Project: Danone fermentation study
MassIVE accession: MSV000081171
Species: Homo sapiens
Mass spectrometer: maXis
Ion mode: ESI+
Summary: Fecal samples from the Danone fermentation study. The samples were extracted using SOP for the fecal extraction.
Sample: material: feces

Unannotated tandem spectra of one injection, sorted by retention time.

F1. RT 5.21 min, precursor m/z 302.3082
- low abundance (below 10%): 183.160; 96.086; 172.957; 121.100; 223.124; 149.129; 155.148; 283.184; 171.136; 252.011; 282.291; 191.159; 285.293
- abundant (above 50% of base peak): 302.305

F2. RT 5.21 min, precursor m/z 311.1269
- low abundance (below 10%): 291.190; 93.066; 309.127; 223.137; 293.176; 151.082; 293.211; 276.214; 292.198; 149.131; 277.215; 81.068
- less abundant (10-50%): 142.939
- abundant (above 50% of base peak): 311.127

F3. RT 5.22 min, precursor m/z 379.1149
- low abundance (below 10%): 311.140; 153.082; 332.183; 359.267; 266.118; 253.071; 97.028; 197.070; 81.069; 135.080; 145.102; 180.118; 189.116
- abundant (above 50% of base peak): 379.112

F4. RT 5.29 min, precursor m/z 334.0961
- low abundance (below 10%): 215.023; 197.012
- less abundant (10-50%): 334.097; 150.063; 105.034
- abundant (above 50% of base peak): 149.059

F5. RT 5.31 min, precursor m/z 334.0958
- low abundance (below 10%): 215.023; 197.013; 285.063; 179.002
- less abundant (10-50%): 334.097; 105.034; 150.063
- abundant (above 50% of base peak): 149.060

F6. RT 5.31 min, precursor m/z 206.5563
- low abundance (below 10%): 165.118; 178.855; 168.997; 83.059; 149.059; 201.005; 93.032; 151.983
- less abundant (10-50%): 197.011; 179.002; 150.986; 160.992; 195.046
- abundant (above 50% of base peak): 105.033

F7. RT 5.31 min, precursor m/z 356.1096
- low abundance (below 10%): 149.130; 275.194; 285.065; 198.099; 135.117; 243.213; 337.245; 150.063; 341.278; 109.095; 282.228
- less abundant (10-50%): 356.108; 105.033
- abundant (above 50% of base peak): 149.059

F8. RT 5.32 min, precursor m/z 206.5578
- low abundance (below 10%): 165.113; 132.901; 106.036; 160.990; 77.038; 168.997; 138.957; 150.980; 124.088
- less abundant (10-50%): 195.050; 204.051; 197.013; 179.002
- abundant (above 50% of base peak): 105.034

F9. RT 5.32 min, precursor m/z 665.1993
- low abundance (below 10%): 351.116; 373.225; 355.214; 339.103; 354.076; 339.258; 351.082; 149.062; 392.239
- less abundant (10-50%): 353.076; 338.105
- abundant (above 50% of base peak): 337.105

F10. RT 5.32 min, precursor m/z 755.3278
- low abundance (below 10%): 445.228; 381.129; 437.196; 149.056; 753.438; 437.265; 440.238
- less abundant (10-50%): 442.215; 440.275; 299.255; 338.109; 443.212
- abundant (above 50% of base peak): 441.210; 337.107

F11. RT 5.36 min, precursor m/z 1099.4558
- low abundance (below 10%): 980.410; 337.109; 247.145; 1097.511; 920.400; 859.374; 181.101; 1041.426; 233.154
- less abundant (10-50%): 979.400; 1039.418; 1040.432; 799.349
- abundant (above 50% of base peak): 1099.455

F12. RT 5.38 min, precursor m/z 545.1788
- low abundance (below 10%): 540.291; 543.312; 534.478; 370.236; 234.084; 245.110; 491.330; 524.405; 229.282; 543.269
- less abundant (10-50%): 545.174; 233.075; 338.108
- abundant (above 50% of base peak): 337.102

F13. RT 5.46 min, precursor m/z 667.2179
- low abundance (below 10%): 355.211; 665.373; 664.341; 353.206; 283.158; 391.231; 351.234; 355.248; 356.223
- less abundant (10-50%): 338.104; 339.250; 353.096; 373.225
- abundant (above 50% of base peak): 337.105

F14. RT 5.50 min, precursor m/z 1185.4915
- low abundance (below 10%): 1066.454; 1126.471; 337.099; 885.397; 1005.439; 1127.492; 231.114; 1006.430; 945.401; 145.104; 133.107
- less abundant (10-50%): 1065.449; 1125.467
- abundant (above 50% of base peak): 1185.497

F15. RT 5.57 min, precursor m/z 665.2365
- low abundance (below 10%): 338.104; 351.072; 663.324
- less abundant (10-50%): 337.105; 352.123
- abundant (above 50% of base peak): 351.119

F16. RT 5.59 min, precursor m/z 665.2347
- low abundance (below 10%): 339.111
- less abundant (10-50%): 352.123; 338.110
- abundant (above 50% of base peak): 351.121; 337.105

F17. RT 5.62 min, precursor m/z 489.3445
- low abundance (below 10%): 487.344; 487.284; 238.292; 405.179; 421.182; 173.076; 217.102; 231.181; 150.104; 252.170; 273.119; 438.671; 440.305
- abundant (above 50% of base peak): 489.341

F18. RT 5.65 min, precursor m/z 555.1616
- low abundance (below 10%): 252.877; 267.097; 525.115
- less abundant (10-50%): 552.280; 337.103; 177.112; 553.347; 189.112; 245.140; 543.819; 331.289; 358.991; 405.241
- abundant (above 50% of base peak): 555.160

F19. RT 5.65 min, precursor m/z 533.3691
- low abundance (below 10%): 193.081; 531.380; 308.130; 194.087; 150.060; 170.120; 80.056; 133.085; 262.913
- less abundant (10-50%): 351.141; 105.033
- abundant (above 50% of base peak): 149.060; 533.368; 307.119

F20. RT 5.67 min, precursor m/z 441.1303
- low abundance (below 10%): 439.258; 114.142; 142.949; 171.046; 247.201; 405.307; 190.169; 301.184; 169.102; 220.183; 337.113; 357.118; 390.913
- abundant (above 50% of base peak): 441.132

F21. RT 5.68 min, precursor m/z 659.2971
- low abundance (below 10%): 347.183; 289.125; 163.070; 338.111; 89.060; 345.072; 375.181; 365.134; 289.068; 323.194
- less abundant (10-50%): 337.103; 346.185
- abundant (above 50% of base peak): 345.179

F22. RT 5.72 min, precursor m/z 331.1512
- low abundance (below 10%): 150.069; 284.884; 329.230; 199.181; 250.962; 91.053; 245.082; 262.886; 245.155; 121.099; 103.048
- less abundant (10-50%): 105.036
- abundant (above 50% of base peak): 149.060; 331.152

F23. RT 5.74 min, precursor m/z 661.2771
- low abundance (below 10%): 235.036; 345.178; 155.103; 306.157; 346.179; 331.009; 391.153; 347.702
- less abundant (10-50%): 337.105; 348.164; 338.105; 365.136; 291.097
- abundant (above 50% of base peak): 347.158

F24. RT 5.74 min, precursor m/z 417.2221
- low abundance (below 10%): 261.139; 413.985; 158.964; 181.129; 145.098
- less abundant (10-50%): 415.304; 105.039; 149.060; 261.112; 285.202; 295.240; 415.249; 399.438
- abundant (above 50% of base peak): 417.227

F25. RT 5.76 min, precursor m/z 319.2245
- low abundance (below 10%): 317.214; 89.028; 215.030; 317.139; 261.111; 123.079; 109.099; 191.066; 225.224; 266.159; 295.999; 171.060
- less abundant (10-50%): 301.213
- abundant (above 50% of base peak): 319.226

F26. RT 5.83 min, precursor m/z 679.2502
- low abundance (below 10%): 676.904; 676.402
- less abundant (10-50%): 338.108; 366.139
- abundant (above 50% of base peak): 337.104; 365.135

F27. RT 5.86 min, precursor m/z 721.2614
- low abundance (below 10%): 381.107; 367.136; 482.228; 206.050; 123.043; 382.114; 609.007; 128.953; 164.077
- less abundant (10-50%): 379.116; 366.140; 380.122; 163.075
- abundant (above 50% of base peak): 365.138

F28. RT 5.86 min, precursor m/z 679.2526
- low abundance (below 10%): 676.424; 676.936
- less abundant (10-50%): 338.108; 366.141
- abundant (above 50% of base peak): 337.104; 365.136

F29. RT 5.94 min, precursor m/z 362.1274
- low abundance (below 10%): 301.110; 215.022; 243.099
- less abundant (10-50%): 105.034; 164.079; 362.128
- abundant (above 50% of base peak): 163.075

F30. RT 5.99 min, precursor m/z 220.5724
- low abundance (below 10%): 209.027; 219.070; 200.063; 218.067; 157.053; 176.915; 189.008
- less abundant (10-50%): 215.022; 209.065; 197.016; 150.981; 179.002
- abundant (above 50% of base peak): 105.034; 163.074

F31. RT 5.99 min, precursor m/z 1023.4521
- low abundance (below 10%): 339.195; 340.160; 683.299; 675.306; 676.290; 677.292; 367.140; 343.220; 365.079
- less abundant (10-50%): 681.302; 366.139; 339.158; 682.307
- abundant (above 50% of base peak): 365.136

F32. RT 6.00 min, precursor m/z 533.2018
- low abundance (below 10%): 105.034; 399.111; 363.130; 301.109; 215.023; 504.142; 521.147; 197.010; 364.124; 400.113; 381.094
- less abundant (10-50%): 163.075; 503.137
- abundant (above 50% of base peak): 362.129

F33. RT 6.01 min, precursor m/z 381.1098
- low abundance (below 10%): 379.135; 125.099; 217.020; 121.101; 164.079; 97.089; 135.080; 284.213; 123.082; 364.309; 167.108; 189.162
- less abundant (10-50%): 163.074
- abundant (above 50% of base peak): 381.113

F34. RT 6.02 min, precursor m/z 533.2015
- low abundance (below 10%): 399.110; 521.147; 504.142; 363.127; 105.033; 301.110; 215.023; 197.011; 381.100; 178.999; 522.149
- less abundant (10-50%): 163.075; 503.136
- abundant (above 50% of base peak): 362.128

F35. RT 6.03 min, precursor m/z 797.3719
- low abundance (below 10%): 457.237; 177.112; 367.141; 795.026; 291.228; 399.158
- less abundant (10-50%): 793.476; 794.482; 456.228; 366.131; 794.973
- abundant (above 50% of base peak): 455.227; 793.983; 365.137

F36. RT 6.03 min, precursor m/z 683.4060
- low abundance (below 10%): 367.145; 680.339; 221.138; 680.425
- less abundant (10-50%): 337.106; 681.748; 89.059; 338.108; 343.223; 133.084; 177.112
- abundant (above 50% of base peak): 365.135; 683.407; 366.138

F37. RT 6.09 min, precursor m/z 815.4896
- low abundance (below 10%): 133.086; 89.060; 177.111; 772.432; 805.002; 247.204; 291.231; 772.934; 221.138; 804.502; 166.089
- less abundant (10-50%): 813.011; 813.514
- abundant (above 50% of base peak): 815.489

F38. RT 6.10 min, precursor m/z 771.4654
- low abundance (below 10%): 133.085; 89.060; 177.112; 221.138; 291.232; 247.207; 760.468; 265.166; 760.974; 728.406; 451.229
- less abundant (10-50%): 768.986; 769.487
- abundant (above 50% of base peak): 771.463

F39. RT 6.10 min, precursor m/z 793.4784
- low abundance (below 10%): 133.086; 89.060; 177.113; 782.486; 247.206; 291.233; 221.138; 750.424; 782.990; 750.923; 789.512
- less abundant (10-50%): 790.997; 791.499
- abundant (above 50% of base peak): 793.476

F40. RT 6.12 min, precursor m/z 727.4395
- low abundance (below 10%): 133.086; 177.112; 89.060; 221.140; 291.234; 247.206; 716.443; 716.948; 265.167; 131.070; 243.154
- less abundant (10-50%): 724.960; 725.461
- abundant (above 50% of base peak): 727.437

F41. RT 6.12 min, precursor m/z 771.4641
- low abundance (below 10%): 133.086; 89.061; 291.234; 177.112; 247.206; 760.969; 221.138; 495.261; 85.101; 760.472; 728.907
- less abundant (10-50%): 768.986; 769.487
- abundant (above 50% of base peak): 771.464

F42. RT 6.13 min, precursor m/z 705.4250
- low abundance (below 10%): 133.086; 89.060; 365.137; 177.113; 221.139; 694.433; 694.934; 291.234; 247.205; 243.151; 265.166
- less abundant (10-50%): 702.947; 703.448
- abundant (above 50% of base peak): 705.424

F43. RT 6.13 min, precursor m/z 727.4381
- low abundance (below 10%): 133.086; 89.060; 716.950; 177.112; 716.451; 247.204; 291.232; 221.140; 451.229; 684.383; 287.148
- less abundant (10-50%): 724.959; 725.461
- abundant (above 50% of base peak): 727.437

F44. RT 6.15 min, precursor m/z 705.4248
- low abundance (below 10%): 133.086; 89.061; 365.137; 177.112; 247.206; 291.233; 694.933; 694.432; 121.063; 221.137; 451.228
- less abundant (10-50%): 702.947; 703.447
- abundant (above 50% of base peak): 705.424

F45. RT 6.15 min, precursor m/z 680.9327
- low abundance (below 10%): 672.926; 678.467; 265.165; 451.234
- less abundant (10-50%): 365.137; 89.060; 133.086; 177.114; 337.105; 247.205; 672.414; 121.064; 291.233
- abundant (above 50% of base peak): 680.933

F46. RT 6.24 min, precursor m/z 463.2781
- low abundance (below 10%): 89.060; 121.064; 85.103; 452.283; 460.787; 124.084; 375.214; 461.308; 461.268; 452.788; 221.138; 451.211; 155.106
- abundant (above 50% of base peak): 463.276

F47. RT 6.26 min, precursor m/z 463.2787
- low abundance (below 10%): 164.924; 127.148; 188.106; 85.098; 461.261; 177.114; 121.070; 433.194; 443.348; 128.142; 460.778; 446.784; 209.116
- abundant (above 50% of base peak): 463.281

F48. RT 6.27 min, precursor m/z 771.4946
- low abundance (below 10%): 769.360; 768.533; 768.981; 769.537; 177.111; 767.532; 734.929; 221.144; 475.307; 507.287; 419.228; 760.977; 685.392
- abundant (above 50% of base peak): 771.486

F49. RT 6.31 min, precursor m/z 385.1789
- low abundance (below 10%): 205.115; 383.323; 126.054; 86.105; 127.074; 383.238; 91.054; 383.272; 107.015; 203.182; 281.998; 187.018; 244.177
- abundant (above 50% of base peak): 385.177

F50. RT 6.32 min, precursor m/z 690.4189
- low abundance (below 10%): 679.437; 385.182; 177.113; 166.093; 375.256; 305.244; 337.113; 211.096; 209.133; 645.236
- less abundant (10-50%): 688.438; 687.934; 379.152
- abundant (above 50% of base peak): 690.419

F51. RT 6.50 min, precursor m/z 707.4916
- low abundance (below 10%): 704.533
- abundant (above 50% of base peak): 707.492

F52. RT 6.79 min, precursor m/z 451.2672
- low abundance (below 10%): 180.229; 317.214; 437.364; 385.365; 130.086; 395.221; 449.291; 133.090; 295.276; 404.993; 254.989
- less abundant (10-50%): 449.242; 448.249
- abundant (above 50% of base peak): 451.264

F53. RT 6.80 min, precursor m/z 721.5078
- low abundance (below 10%): 719.512; 337.105; 365.138; 719.466; 718.537; 259.121; 460.201; 408.197; 686.447; 133.087; 541.365; 244.173
- less abundant (10-50%): 407.179
- abundant (above 50% of base peak): 721.508

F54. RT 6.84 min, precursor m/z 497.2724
- low abundance (below 10%): 495.315; 226.952; 441.196; 494.305; 495.379; 133.080; 367.133; 494.349; 494.572; 480.323; 303.209; 395.199; 494.220
- abundant (above 50% of base peak): 497.273

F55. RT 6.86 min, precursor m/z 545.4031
- low abundance (below 10%): 337.103; 543.391; 543.328; 283.172; 486.345; 505.663; 537.359; 195.140; 125.094; 401.267; 273.145; 542.837; 123.087
- abundant (above 50% of base peak): 545.403

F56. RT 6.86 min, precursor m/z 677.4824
- low abundance (below 10%): 366.142; 338.102; 367.151; 467.289; 674.536; 673.519; 675.424; 366.106; 249.784; 374.069; 447.222
- less abundant (10-50%): 365.135; 337.105
- abundant (above 50% of base peak): 677.482

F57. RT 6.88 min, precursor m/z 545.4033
- low abundance (below 10%): 337.106; 543.354; 543.433; 543.385; 273.186; 543.469; 542.445; 543.293; 369.651; 403.355; 542.298; 484.360; 152.109
- abundant (above 50% of base peak): 545.402

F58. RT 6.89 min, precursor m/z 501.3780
- low abundance (below 10%): 273.184; 498.272; 485.358; 499.237; 108.986; 233.075; 278.222; 435.272; 103.071; 367.163; 364.266; 444.794
- less abundant (10-50%): 499.378
- abundant (above 50% of base peak): 501.376

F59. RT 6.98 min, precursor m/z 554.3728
- low abundance (below 10%): 273.188; 242.286; 177.120; 239.117; 226.947; 503.317; 543.899; 389.782; 425.277; 288.924; 82.944; 89.056; 224.142
- abundant (above 50% of base peak): 554.373

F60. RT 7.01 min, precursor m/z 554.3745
- low abundance (below 10%): 186.128; 523.270; 244.168; 117.093; 551.262; 133.086; 175.137; 176.136; 115.077; 267.160; 391.046; 493.322; 495.020
- abundant (above 50% of base peak): 554.374

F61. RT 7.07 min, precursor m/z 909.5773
- low abundance (below 10%): 905.513; 864.574; 530.260; 226.949; 595.705; 295.156; 610.312; 799.381; 140.072; 200.126; 429.217
- less abundant (10-50%): 907.557; 863.564
- abundant (above 50% of base peak): 909.575

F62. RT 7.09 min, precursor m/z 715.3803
- low abundance (below 10%): 117.090; 713.483; 711.948; 401.265; 435.184; 226.949; 616.443; 529.374; 264.939; 495.265; 557.348; 254.140
- less abundant (10-50%): 338.109
- abundant (above 50% of base peak): 337.105

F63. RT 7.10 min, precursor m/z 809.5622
- low abundance (below 10%): 806.563; 337.107; 479.268; 199.100; 339.149; 719.998; 226.265; 216.923; 479.365; 277.217; 493.322; 266.238; 330.261
- abundant (above 50% of base peak): 809.566

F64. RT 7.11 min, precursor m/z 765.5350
- low abundance (below 10%): 742.091; 729.430; 761.975; 449.297; 499.370; 704.261; 422.325; 565.357; 216.916; 449.251; 760.437; 738.748; 301.828
- abundant (above 50% of base peak): 765.531

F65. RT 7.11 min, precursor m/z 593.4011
- low abundance (below 10%): 157.105; 590.363; 177.165; 429.379; 466.251; 414.362; 413.319; 589.442; 430.362
- less abundant (10-50%): 412.363; 590.441; 591.430
- abundant (above 50% of base peak): 411.362; 593.400

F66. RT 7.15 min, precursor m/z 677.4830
- low abundance (below 10%): 338.103; 226.943; 674.730; 654.187; 228.102; 631.401; 533.284; 281.145; 674.462; 515.308
- less abundant (10-50%): 365.140; 337.104; 366.139
- abundant (above 50% of base peak): 677.481

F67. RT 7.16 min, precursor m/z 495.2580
- low abundance (below 10%): 457.344; 441.228; 140.072; 226.956; 286.170; 327.150; 409.294; 327.068; 475.381; 139.077
- less abundant (10-50%): 493.319; 251.054; 439.184
- abundant (above 50% of base peak): 495.258

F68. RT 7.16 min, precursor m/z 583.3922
- low abundance (below 10%): 581.346; 581.294; 581.403; 435.240; 191.101; 519.269; 133.087; 547.807; 476.803; 581.251; 186.124; 254.145; 580.642
- abundant (above 50% of base peak): 583.393

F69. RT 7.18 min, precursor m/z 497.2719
- low abundance (below 10%): 495.334; 385.147; 393.184; 337.402; 226.956; 479.395; 442.219; 494.556; 179.178; 314.174; 494.970
- less abundant (10-50%): 441.209; 495.256
- abundant (above 50% of base peak): 497.274

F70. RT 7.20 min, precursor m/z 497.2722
- low abundance (below 10%): 385.154; 463.312; 495.335; 393.140; 495.712; 133.099; 429.002; 89.059; 365.137; 460.352
- less abundant (10-50%): 495.258; 365.194; 441.214
- abundant (above 50% of base peak): 497.276

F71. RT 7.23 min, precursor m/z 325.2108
- less abundant (10-50%): 173.989; 267.152
- abundant (above 50% of base peak): 141.101; 210.186; 204.188; 208.198; 277.184; 323.161; 308.307; 323.090

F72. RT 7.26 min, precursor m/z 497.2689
- low abundance (below 10%): 442.214; 495.378; 441.218; 479.402; 158.962; 495.250; 277.229; 367.130; 132.052; 186.908; 221.151; 262.907
- less abundant (10-50%): 495.310
- abundant (above 50% of base peak): 497.274

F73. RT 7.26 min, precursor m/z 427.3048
- low abundance (below 10%): 425.219; 173.079; 222.153; 95.087; 215.149; 166.083; 311.271; 404.877; 173.130; 96.068; 394.203; 329.264
- abundant (above 50% of base peak): 427.301; 425.291

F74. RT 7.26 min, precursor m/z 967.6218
- low abundance (below 10%): 922.622; 963.682; 921.621; 965.655; 420.891; 329.998; 516.916; 732.732; 271.890; 349.000; 483.196; 965.595
- less abundant (10-50%): 325.212
- abundant (above 50% of base peak): 967.618

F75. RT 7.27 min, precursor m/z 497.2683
- less abundant (10-50%): 495.272; 142.947; 385.149; 494.555; 362.924; 186.908; 357.178; 125.099; 315.142; 413.329; 432.277; 472.300
- abundant (above 50% of base peak): 495.314; 441.213

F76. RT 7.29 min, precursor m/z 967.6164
- low abundance (below 10%): 921.609; 965.597; 921.670; 772.707; 952.306; 963.687; 891.356; 393.181; 655.758; 170.025; 708.928; 723.416; 299.144
- abundant (above 50% of base peak): 967.616

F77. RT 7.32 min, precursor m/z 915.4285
- low abundance (below 10%): 315.098; 603.310; 527.231; 545.252; 179.070; 789.998; 259.034; 912.599; 321.934; 471.170; 912.655
- less abundant (10-50%): 602.313
- abundant (above 50% of base peak): 601.311

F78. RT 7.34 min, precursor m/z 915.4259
- low abundance (below 10%): 545.247; 527.238; 603.319; 499.239; 259.036; 321.928; 316.099
- less abundant (10-50%): 602.317; 315.097
- abundant (above 50% of base peak): 601.312

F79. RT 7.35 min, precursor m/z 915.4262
- low abundance (below 10%): 315.094; 527.237; 259.034; 603.313; 911.628; 179.066; 789.993; 177.034; 677.970; 913.615
- less abundant (10-50%): 602.315
- abundant (above 50% of base peak): 601.312

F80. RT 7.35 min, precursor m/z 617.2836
- low abundance (below 10%): 520.306; 282.205; 261.117; 114.065; 482.272; 573.315; 522.903; 540.359; 613.429
- less abundant (10-50%): 615.434; 614.426; 613.926; 337.098
- abundant (above 50% of base peak): 617.287

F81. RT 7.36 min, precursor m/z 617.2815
- low abundance (below 10%): 318.177; 582.347
- less abundant (10-50%): 615.451; 90.980; 614.490; 337.110; 186.913; 259.031; 233.170; 273.179; 307.156; 538.320; 454.263
- abundant (above 50% of base peak): 617.284

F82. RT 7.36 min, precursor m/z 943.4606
- low abundance (below 10%): 601.250; 485.358; 259.036; 179.060; 362.241; 479.270; 87.045; 501.262; 186.914; 226.964
- less abundant (10-50%): 602.318; 315.107; 603.314
- abundant (above 50% of base peak): 601.310

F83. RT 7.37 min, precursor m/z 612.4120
- low abundance (below 10%): 117.089; 609.306; 244.155; 609.375; 411.359; 128.953; 336.931; 587.030; 186.124; 610.437; 408.840; 226.952; 525.301
- abundant (above 50% of base peak): 612.416

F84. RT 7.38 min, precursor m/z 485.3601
- low abundance (below 10%): 482.274; 105.016; 261.104; 381.668; 483.295; 310.944; 265.064; 365.125; 351.957; 482.322; 343.179; 142.947
- less abundant (10-50%): 483.379
- abundant (above 50% of base peak): 485.357

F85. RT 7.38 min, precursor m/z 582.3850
- less abundant (10-50%): 244.988; 180.990; 207.006; 375.119; 579.367; 507.269; 505.267; 449.192; 523.263; 579.312; 319.058
- abundant (above 50% of base peak): 582.387; 262.996; 234.998

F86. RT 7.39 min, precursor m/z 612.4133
- low abundance (below 10%): 609.375; 608.869; 215.147; 186.130; 117.088; 575.840; 337.123; 609.342; 609.435; 244.165; 609.931; 510.353; 331.736
- abundant (above 50% of base peak): 612.415

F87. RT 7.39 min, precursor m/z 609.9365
- less abundant (10-50%): 81.030; 117.091; 549.831; 607.424; 89.055; 601.923; 544.909; 575.356; 234.171; 85.100; 302.206; 215.150; 464.313
- abundant (above 50% of base peak): 608.365

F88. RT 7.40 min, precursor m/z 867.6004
- low abundance (below 10%): 311.181; 393.027; 614.111; 822.570
- less abundant (10-50%): 863.532; 864.537; 865.538; 226.942; 325.214; 128.954; 863.621; 728.084; 733.221
- abundant (above 50% of base peak): 867.609

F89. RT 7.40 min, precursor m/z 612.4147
- low abundance (below 10%): 608.876; 117.092; 609.374; 610.439; 609.431; 505.330; 447.286; 609.963; 226.958; 609.930; 609.877; 448.295; 352.732
- abundant (above 50% of base peak): 612.415

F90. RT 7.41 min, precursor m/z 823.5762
- low abundance (below 10%): 820.490; 821.534; 337.111; 393.334; 819.577; 533.373; 203.142; 341.024; 443.333; 708.770; 649.938; 312.859
- less abundant (10-50%): 819.492
- abundant (above 50% of base peak): 823.578

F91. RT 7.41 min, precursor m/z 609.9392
- less abundant (10-50%): 575.329; 554.174; 133.075; 279.067; 389.239; 226.170; 607.414; 81.030; 393.370; 407.257; 506.346; 134.986
- abundant (above 50% of base peak): 608.371; 117.092
